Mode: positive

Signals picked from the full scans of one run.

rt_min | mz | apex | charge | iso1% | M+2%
6.35 | 532.386 | 4.9e5 | 1 | 23 | -
6.36 | 488.357 | 3.2e5 | 1 | 20 | 3
6.37 | 400.345 | 2.1e6 | 1 | 21 | 2
6.37 | 493.312 | 2.2e5 | 1 | 21 | 3
6.37 | 400.546 | 1.1e5 | 1 | 26 | -
6.37 | 421.233 | 4.3e4 | - | - | -
6.37 | 400.705 | 3.9e4 | 1 | 22 | -
6.37 | 471.330 | 3.5e4 | - | - | -
6.37 | 332.332 | 3.3e4 | 1 | 23 | -
6.37 | 427.306 | 4.4e4 | - | - | -
6.38 | 405.261 | 2.5e5 | 1 | 16 | 2
6.38 | 449.289 | 2.3e5 | 1 | 19 | 2
6.38 | 444.332 | 1.5e5 | 1 | 20 | 3
6.38 | 383.279 | 2.9e4 | - | - | -
6.38 | 361.235 | 1.6e5 | 1 | 17 | 3
6.44 | 259.634 | 1.1e5 | 2 | 21 | -
6.44 | 475.212 | 8.7e4 | - | - | -
6.44 | 518.257 | 7.4e4 | 1 | 17 | -
6.45 | 480.309 | 1.4e6 | 1 | 19 | 2
6.45 | 502.290 | 1.1e5 | 1 | 19 | -
6.45 | 462.298 | 6.7e4 | 1 | 20 | 4
6.45 | 480.530 | 6.7e4 | 1 | 8 | -
6.45 | 339.290 | 6.2e4 | 1 | 19 | 4
6.46 | 520.308 | 5.5e4 | 2 | 47 | -
6.47 | 544.337 | 1.5e6 | 1 | 20 | 3
6.47 | 606.307 | 9.7e4 | 1 | 25 | 5
6.47 | 426.566 | 9.4e4 | 1 | 25 | -
6.47 | 544.576 | 5.7e4 | 1 | 4 | -
6.47 | 485.265 | 5.4e4 | 1 | 19 | -
6.47 | 272.666 | 4.3e4 | 2 | 41 | -
6.47 | 523.885 | 4.1e4 | - | - | -
6.47 | 426.731 | 3.5e4 | 1 | 23 | -
6.47 | 322.630 | 3.1e4 | 2 | 32 | -
6.47 | 522.358 | 3.9e6 | 1 | 43 | 4
6.47 | 426.359 | 1.9e6 | 1 | 24 | 2
6.47 | 280.657 | 6.4e5 | 2 | 22 | -
6.47 | 522.589 | 2.9e5 | 1 | 19 | -
6.47 | 522.771 | 1.0e5 | 1 | 36 | -
6.47 | 541.329 | 9.6e4 | 2 | 53 | -
6.47 | 560.309 | 7.6e4 | 1 | 21 | 7
6.47 | 499.300 | 7.6e4 | 2 | 48 | -
6.47 | 522.883 | 7.2e4 | - | - | -
6.48 | 438.298 | 1.6e6 | 1 | 19 | -
6.48 | 504.344 | 1.1e5 | 1 | 19 | -
6.48 | 460.281 | 9.8e4 | 1 | 17 | -
6.48 | 438.511 | 8.6e4 | 1 | 11 | -
6.48 | 238.627 | 8.4e4 | 2 | 20 | -
6.48 | 433.201 | 4.7e4 | - | - | -
6.48 | 482.362 | 4.4e5 | 1 | 19 | 2
6.48 | 476.247 | 4.7e4 | 1 | 18 | -
6.48 | 260.658 | 4.6e4 | 2 | 26 | -
6.50 | 104.107 | 1.2e5 | 1 | 5 | -
6.51 | 214.919 | 8.3e5 | 1 | 4 | -
6.51 | 84.960 | 7.2e5 | - | - | -
6.51 | 344.879 | 1.5e5 | - | - | -
6.51 | 232.930 | 9.5e4 | - | - | -
6.51 | 279.094 | 4.3e4 | 1 | 5 | -
6.52 | 572.372 | 4.7e4 | 1 | 28 | 4
6.55 | 383.206 | 3.1e5 | 1 | 14 | 2
6.56 | 411.094 | 2.9e4 | 1 | 31 | 23
6.58 | 452.374 | 6.7e4 | 1 | 24 | 4
6.62 | 464.315 | 5.4e5 | 1 | 17 | 3
6.62 | 486.294 | 3.1e4 | 1 | 20 | -
6.63 | 508.377 | 1.5e5 | 1 | 21 | -
6.63 | 414.357 | 4.8e4 | 1 | 22 | 5
6.63 | 251.636 | 2.9e4 | 2 | 28 | -
6.63 | 358.367 | 1.3e6 | 1 | 18 | 1
6.64 | 548.372 | 1.0e5 | 1 | 23 | 4
6.67 | 368.352 | 3.8e4 | - | - | -
6.68 | 510.356 | 1.2e5 | 1 | 23 | 3
6.70 | 327.252 | 4.5e5 | 1 | 13 | 1
6.70 | 380.247 | 1.2e5 | 1 | 17 | -
6.70 | 283.223 | 9.9e4 | 1 | 14 | 2
6.70 | 371.275 | 7.3e4 | 1 | 18 | 2
6.70 | 305.269 | 7.3e4 | 1 | 14 | 3
6.70 | 349.295 | 5.0e4 | - | - | -
6.70 | 190.628 | 3.2e4 | 2 | 21 | -
6.70 | 364.267 | 3.0e4 | 1 | 29 | -
6.71 | 265.253 | 1.9e5 | 1 | 16 | -
6.71 | 639.488 | 7.3e4 | 1 | 32 | 6
6.71 | 339.220 | 6.6e4 | 1 | 17 | -
6.71 | 357.233 | 5.0e4 | 1 | 16 | -
6.71 | 346.258 | 3.9e4 | 1 | 29 | 15
6.71 | 321.210 | 3.1e4 | 1 | 17 | -
6.71 | 362.239 | 3.0e4 | 1 | 18 | -
6.85 | 452.313 | 4.6e4 | 1 | 20 | 5
6.86 | 428.377 | 2.0e6 | 1 | 23 | 3
6.86 | 428.584 | 1.0e5 | 1 | 20 | -
6.86 | 428.749 | 3.3e4 | 1 | 21 | -
6.87 | 450.356 | 4.8e4 | 1 | 21 | -
6.91 | 454.391 | 3.3e5 | 1 | 21 | 3
6.91 | 524.372 | 1.2e5 | 1 | 21 | 3
7.00 | 425.215 | 2.7e5 | 1 | 15 | -
7.01 | 214.919 | 8.5e5 | - | - | -
7.01 | 84.960 | 6.9e5 | - | - | -
7.02 | 260.638 | 9.6e4 | 2 | 28 | -
7.03 | 482.326 | 2.1e6 | 1 | 19 | 2
7.03 | 504.307 | 2.6e5 | 1 | 17 | -
7.03 | 482.546 | 9.1e4 | 1 | 15 | -
7.03 | 520.271 | 6.2e4 | 1 | 18 | -
7.03 | 477.230 | 4.1e4 | 1 | 20 | -
7.03 | 482.721 | 3.4e4 | - | - | -
7.03 | 464.314 | 1.5e5 | 1 | 19 | 3
7.03 | 341.305 | 1.0e5 | 1 | 20 | -
7.05 | 522.322 | 5.9e4 | 2 | 52 | -
7.05 | 524.373 | 3.6e6 | 1 | 45 | 5
7.05 | 546.353 | 2.3e6 | 1 | 20 | 2
7.05 | 524.607 | 2.6e5 | 1 | 22 | -
7.05 | 524.789 | 1.0e5 | 1 | 36 | -
7.05 | 562.327 | 9.5e4 | 1 | 23 | 9
7.05 | 546.593 | 8.7e4 | 1 | 8 | -
7.05 | 487.279 | 7.4e4 | - | - | -
7.05 | 524.902 | 7.3e4 | - | - | -
7.05 | 525.906 | 4.2e4 | - | - | -
7.05 | 506.361 | 4.1e4 | 1 | 26 | 5
7.06 | 281.662 | 3.5e5 | 2 | 25 | -
7.06 | 543.345 | 8.0e4 | 2 | 51 | -
7.06 | 608.324 | 7.8e4 | 1 | 26 | 5
7.06 | 290.669 | 3.5e4 | 2 | 29 | -
7.07 | 104.106 | 1.3e5 | 1 | 5 | -
7.13 | 508.340 | 4.4e4 | 1 | 23 | 4
7.15 | 550.388 | 2.4e5 | 1 | 23 | 3
7.15 | 572.368 | 3.4e4 | 1 | 25 | 5
7.21 | 303.231 | 5.9e4 | 1 | 17 | -
7.22 | 735.421 | 2.8e5 | 1 | 37 | 7
7.22 | 751.394 | 4.4e4 | 1 | 38 | 13
7.23 | 466.328 | 1.6e6 | 1 | 18 | -
7.23 | 488.312 | 1.2e5 | 1 | 19 | 7
7.23 | 466.549 | 7.6e4 | 1 | 6 | -
7.23 | 252.643 | 4.0e4 | 2 | 24 | -
7.25 | 508.376 | 7.3e4 | 1 | 23 | -
7.25 | 510.391 | 2.0e5 | 1 | 21 | 3
7.25 | 532.381 | 7.4e4 | - | - | -
7.26 | 456.404 | 1.2e5 | 1 | 23 | 3
7.26 | 104.106 | 3.0e4 | 1 | 5 | -
7.27 | 485.112 | 3.6e4 | 1 | 35 | 24
7.28 | 482.420 | 4.6e4 | 1 | 25 | 4
7.31 | 492.345 | 6.2e4 | - | - | -
7.46 | 329.246 | 2.8e5 | 1 | 18 | 2
7.46 | 367.194 | 5.8e4 | 1 | 19 | -
7.51 | 214.919 | 8.2e5 | - | - | -
7.51 | 84.960 | 6.8e5 | - | - | -
7.51 | 385.171 | 6.2e4 | - | - | -
7.51 | 279.093 | 4.5e4 | - | - | -
7.56 | 735.398 | 8.4e5 | 1 | 38 | 11
7.56 | 742.501 | 8.1e5 | 1 | 35 | 6
7.56 | 719.427 | 4.0e6 | 1 | 57 | 14
7.56 | 473.193 | 5.6e5 | 1 | 19 | 3
7.56 | 719.696 | 2.7e5 | 1 | 24 | 4
7.56 | 307.127 | 1.5e5 | 1 | 12 | 2
7.56 | 719.806 | 1.2e5 | - | - | -
7.56 | 719.910 | 1.0e5 | 1 | 28 | -
7.56 | 720.043 | 7.0e4 | 1 | 57 | -
7.56 | 368.199 | 3.2e4 | 2 | 41 | -
7.56 | 455.181 | 3.0e4 | 1 | 22 | -
7.57 | 714.469 | 7.5e5 | 1 | 34 | 7
7.58 | 741.403 | 4.7e4 | - | - | -
7.59 | 305.248 | 2.1e6 | 1 | 16 | -
7.59 | 703.577 | 3.6e5 | 1 | 32 | 10
7.59 | 717.409 | 3.0e5 | 1 | 35 | -
7.59 | 287.239 | 2.0e5 | - | - | -
7.59 | 361.165 | 1.3e5 | 1 | 19 | 33
7.59 | 786.600 | 1.2e5 | 1 | 34 | 24
7.59 | 343.196 | 1.2e5 | 1 | 18 | 2
7.59 | 349.211 | 8.3e4 | 1 | 17 | 2
7.59 | 269.227 | 6.1e4 | - | - | -
7.59 | 305.562 | 3.9e4 | 1 | 12 | -
7.59 | 730.538 | 3.8e4 | 1 | 33 | -
7.59 | 288.239 | 3.4e4 | 1 | 11 | -
7.59 | 221.154 | 3.2e4 | 1 | 12 | -
7.59 | 270.279 | 3.4e4 | 1 | 16 | -
7.62 | 313.273 | 4.9e4 | 1 | 19 | -
7.62 | 282.277 | 3.0e4 | 1 | 19 | -
7.63 | 368.426 | 7.0e4 | 1 | 22 | 3
7.66 | 331.262 | 9.5e4 | 1 | 20 | 2
7.69 | 263.237 | 2.1e5 | 1 | 16 | -
7.69 | 245.224 | 4.8e4 | 1 | 18 | -
7.69 | 337.169 | 1.0e5 | 1 | 18 | 34
7.72 | 339.289 | 3.1e4 | 1 | 20 | -
7.74 | 313.273 | 5.0e4 | 1 | 18 | -
7.79 | 282.222 | 1.9e5 | 1 | 17 | 1
7.81 | 552.402 | 3.0e4 | 1 | 24 | -
7.85 | 307.264 | 3.9e4 | 1 | 18 | -
7.87 | 539.350 | 4.0e4 | 1 | 24 | 7
7.87 | 559.131 | 3.0e4 | 1 | 44 | 29
7.88 | 139.987 | 1.2e5 | - | - | -
7.88 | 141.983 | 4.0e4 | - | - | -
7.89 | 90.507 | 4.6e4 | - | - | -
7.93 | 565.365 | 6.1e4 | 1 | 26 | 6
7.98 | 494.362 | 6.2e4 | 1 | 24 | -
8.01 | 125.986 | 2.8e4 | - | - | -
8.01 | 488.358 | 3.4e4 | - | - | -
8.02 | 760.586 | 3.6e5 | 1 | 34 | 7
8.02 | 697.528 | 1.5e5 | 1 | 30 | 5
8.02 | 675.545 | 1.4e5 | 1 | 34 | 7
8.02 | 756.552 | 5.8e4 | 1 | 34 | -
8.02 | 520.375 | 3.4e4 | 1 | 26 | -
8.02 | 333.278 | 2.8e4 | 1 | 23 | -
8.02 | 758.567 | 8.5e4 | 1 | 31 | -
8.03 | 406.328 | 1.3e5 | 1 | 20 | 2
8.03 | 338.342 | 9.1e4 | 1 | 19 | 2
8.11 | 198.185 | 7.3e4 | 1 | 12 | -
8.11 | 701.558 | 5.4e4 | - | - | -
8.12 | 196.171 | 2.0e5 | - | - | -
8.15 | 782.565 | 8.8e5 | 1 | 39 | 10
8.15 | 725.559 | 3.8e5 | 1 | 30 | 11
8.15 | 808.582 | 3.0e5 | 1 | 36 | 23
8.15 | 804.549 | 2.9e5 | 1 | 39 | -
8.15 | 830.566 | 1.6e5 | 1 | 36 | 24
8.15 | 780.551 | 1.6e5 | 1 | 34 | -
8.15 | 723.539 | 9.9e4 | 1 | 36 | -
8.15 | 806.567 | 9.3e4 | 1 | 29 | -
8.15 | 778.534 | 7.4e4 | 1 | 35 | -
8.15 | 752.522 | 6.1e4 | 1 | 36 | -
8.15 | 828.550 | 5.4e4 | 1 | 40 | -
8.15 | 537.340 | 3.3e4 | - | - | -
8.15 | 782.851 | 3.0e4 | 1 | 6 | -
8.22 | 310.309 | 3.0e4 | - | - | -
8.23 | 284.295 | 3.5e4 | 1 | 18 | -
8.52 | 605.438 | 3.3e4 | 1 | 30 | -
8.52 | 561.412 | 3.9e4 | 1 | 29 | 5
8.59 | 413.266 | 4.7e5 | 1 | 19 | 2
8.60 | 391.285 | 6.1e4 | 1 | 23 | 7
8.76 | 338.342 | 1.9e5 | 1 | 18 | 2
9.50 | 279.095 | 4.6e4 | - | - | -
10.00 | 279.094 | 4.2e4 | 1 | 17 | -
10.52 | 124.088 | 3.4e5 | - | - | -
10.56 | 102.128 | 2.9e4 | 1 | 7 | -
10.58 | 144.984 | 1.9e6 | 1 | 3 | 46
10.58 | 103.956 | 1.2e6 | 1 | 1 | 41
10.58 | 493.313 | 8.2e4 | 1 | 22 | 4
10.58 | 537.339 | 7.8e4 | 1 | 26 | -
10.58 | 581.367 | 7.1e4 | 1 | 24 | -
10.58 | 449.288 | 6.5e4 | 1 | 22 | -
10.58 | 413.266 | 5.4e4 | 1 | 20 | 3
10.58 | 405.261 | 4.8e4 | 1 | 21 | -
10.58 | 625.390 | 4.6e4 | 1 | 29 | -
10.58 | 147.104 | 3.7e4 | - | - | -
10.58 | 118.122 | 3.2e4 | - | - | -
10.58 | 669.418 | 2.9e4 | 1 | 29 | -
10.58 | 158.963 | 2.9e4 | - | - | -
10.59 | 165.112 | 2.9e4 | - | - | -
10.59 | 850.552 | 6.1e5 | - | - | -
10.59 | 876.568 | 2.6e5 | 1 | 37 | -
10.59 | 848.540 | 2.2e5 | 1 | 35 | -
10.59 | 798.541 | 1.8e5 | - | - | -
10.59 | 878.581 | 9.7e4 | - | - | -
10.59 | 874.552 | 6.2e4 | - | - | -
10.59 | 349.184 | 6.1e4 | - | - | -
10.59 | 230.141 | 5.6e4 | - | - | -
10.59 | 852.557 | 5.1e4 | - | - | -
10.59 | 261.130 | 3.7e4 | - | - | -
10.59 | 305.156 | 3.6e4 | - | - | -
10.59 | 741.536 | 3.5e4 | - | - | -
10.60 | 782.565 | 2.9e6 | 1 | 37 | -
10.60 | 808.582 | 1.4e6 | 1 | 35 | -
10.60 | 780.551 | 1.2e6 | 1 | 34 | -
10.60 | 725.554 | 8.4e5 | 1 | 35 | 11
10.60 | 806.566 | 4.8e5 | 1 | 37 | -
10.60 | 832.578 | 3.4e5 | 1 | 39 | -
10.60 | 754.538 | 2.8e5 | 1 | 33 | 47
10.60 | 768.575 | 1.4e5 | - | - | -
10.60 | 834.593 | 1.2e5 | 1 | 26 | -
10.60 | 804.553 | 1.0e5 | 1 | 41 | -
10.60 | 782.851 | 9.8e4 | - | - | -
10.60 | 830.561 | 3.5e4 | - | - | -
10.60 | 816.581 | 3.5e4 | 1 | 38 | -
10.60 | 728.524 | 3.4e4 | - | - | -
10.60 | 723.493 | 3.2e4 | - | - | -
10.60 | 784.580 | 1.0e6 | 1 | 32 | -
10.60 | 810.596 | 9.5e5 | 1 | 30 | 19
10.60 | 214.918 | 3.1e5 | - | - | -
10.60 | 255.942 | 1.2e5 | - | - | -
10.60 | 766.572 | 6.6e4 | - | - | -
10.60 | 836.611 | 6.1e4 | 1 | 31 | 26
10.60 | 239.966 | 5.6e4 | - | - | -
10.60 | 792.566 | 5.6e4 | - | - | -
10.60 | 758.849 | 5.3e4 | - | - | -
10.60 | 844.533 | 5.2e4 | 1 | 32 | -
10.60 | 344.873 | 5.1e4 | - | - | -
10.60 | 778.552 | 4.6e4 | 2 | 56 | -
10.60 | 779.554 | 4.5e4 | 2 | 60 | -
10.60 | 786.887 | 4.4e4 | - | - | -
10.60 | 764.548 | 3.8e4 | 1 | 61 | -
10.60 | 474.832 | 3.7e4 | - | - | -
10.60 | 232.927 | 3.6e4 | - | - | -
10.60 | 791.558 | 3.6e4 | 2 | 74 | -
10.60 | 273.917 | 3.0e4 | - | - | -
10.61 | 760.586 | 4.7e6 | 1 | 36 | 7
10.61 | 786.600 | 2.4e6 | 1 | 32 | -
10.61 | 758.567 | 2.2e6 | 1 | 37 | -
10.61 | 703.574 | 1.2e6 | 1 | 36 | 13
10.61 | 788.611 | 7.7e5 | 1 | 29 | 5
10.61 | 732.554 | 5.1e5 | 1 | 32 | -
10.61 | 399.768 | 3.4e5 | 2 | 42 | -
10.61 | 371.264 | 2.7e5 | 2 | 40 | -
10.61 | 478.329 | 2.7e5 | 1 | 20 | 4
10.61 | 746.587 | 2.0e5 | 1 | 40 | 14
10.61 | 734.565 | 2.0e5 | 1 | 19 | -
10.61 | 760.863 | 1.8e5 | 1 | 9 | -
10.61 | 398.762 | 1.7e5 | 2 | 42 | -
10.61 | 412.779 | 1.6e5 | 2 | 46 | -
10.61 | 504.345 | 1.3e5 | 1 | 25 | -
10.61 | 724.520 | 8.0e4 | - | - | -
10.61 | 774.611 | 8.0e4 | 1 | 33 | -
10.61 | 411.770 | 7.4e4 | 2 | 46 | -
10.61 | 706.539 | 7.4e4 | 1 | 36 | -
10.61 | 506.360 | 6.9e4 | 1 | 29 | -
10.61 | 413.786 | 6.7e4 | 2 | 39 | -
10.61 | 750.541 | 6.3e4 | 2 | 53 | -
10.61 | 424.777 | 5.6e4 | 2 | 46 | -
10.61 | 813.682 | 5.6e4 | - | - | -
10.61 | 742.567 | 5.2e4 | - | - | -
10.61 | 814.635 | 5.2e4 | 1 | 46 | -
10.61 | 773.615 | 4.5e4 | - | - | -
10.61 | 751.539 | 4.4e4 | - | - | -
10.61 | 464.747 | 4.2e4 | - | - | -
10.61 | 321.210 | 4.2e4 | - | - | -
10.61 | 391.778 | 4.0e4 | 2 | 52 | -
10.61 | 752.537 | 3.8e4 | 1 | 34 | -
10.61 | 319.197 | 3.6e4 | - | - | -
10.61 | 392.778 | 3.5e4 | - | - | -
10.61 | 362.239 | 3.4e4 | - | - | -
10.61 | 718.575 | 3.2e4 | 1 | 39 | -
10.61 | 770.613 | 3.2e4 | 1 | 44 | -
10.61 | 745.594 | 3.2e4 | - | - | -
10.61 | 763.608 | 2.9e4 | - | - | -
10.61 | 139.988 | 2.5e5 | - | - | -
10.61 | 794.594 | 1.1e5 | 1 | 28 | -
10.61 | 141.984 | 9.3e4 | - | - | -
10.61 | 271.916 | 6.4e4 | - | - | -
10.61 | 184.074 | 5.5e4 | - | - | -
10.61 | 385.753 | 4.8e4 | 2 | 42 | -
10.62 | 230.889 | 6.2e4 | - | - | -
10.62 | 407.756 | 2.8e4 | - | - | -
10.62 | 137.987 | 1.1e5 | - | - | -
10.62 | 98.962 | 4.7e4 | - | - | -
10.62 | 165.986 | 3.7e4 | - | - | -
10.63 | 96.962 | 6.8e4 | - | - | -
10.63 | 230.141 | 4.2e4 | - | - | -
10.63 | 241.884 | 3.7e4 | - | - | -
10.63 | 174.954 | 3.1e4 | - | - | -
10.64 | 172.957 | 5.9e4 | - | - | -
10.64 | 131.930 | 3.7e4 | - | - | -
10.64 | 124.087 | 6.1e4 | - | - | -
10.64 | 142.976 | 4.0e4 | - | - | -
10.66 | 89.508 | 5.1e4 | - | - | -
10.66 | 128.951 | 2.4e5 | - | - | -
10.67 | 169.977 | 3.6e4 | - | - | -
10.68 | 81.521 | 2.8e4 | - | - | -
10.68 | 158.963 | 8.7e4 | - | - | -
10.69 | 219.899 | 2.9e4 | - | - | -
10.70 | 130.967 | 3.2e5 | - | - | -
10.70 | 125.987 | 2.4e5 | - | - | -
10.72 | 97.992 | 6.9e4 | - | - | -
10.72 | 208.944 | 3.0e4 | - | - | -
10.90 | 154.989 | 8.0e4 | - | - | -
10.92 | 113.964 | 4.4e5 | - | - | -
11.00 | 214.919 | 8.6e5 | 1 | 4 | -
11.00 | 84.960 | 7.9e5 | - | - | -
11.00 | 232.929 | 9.6e4 | - | - | -
11.00 | 298.044 | 7.1e4 | - | - | -
11.00 | 279.096 | 4.2e4 | - | - | -
11.00 | 316.055 | 2.8e4 | 1 | 12 | -
11.01 | 141.960 | 3.4e5 | - | - | -
11.01 | 182.985 | 5.2e4 | - | - | -
11.50 | 214.919 | 8.5e5 | 1 | 4 | -
11.50 | 84.960 | 7.6e5 | 1 | 1 | -
11.50 | 344.878 | 1.5e5 | - | - | -
11.50 | 232.929 | 9.5e4 | - | - | -
11.50 | 298.043 | 9.3e4 | 1 | 1 | -
11.50 | 238.885 | 8.8e4 | - | - | -
11.50 | 279.095 | 5.4e4 | 1 | 14 | -
11.50 | 316.054 | 3.9e4 | - | - | -
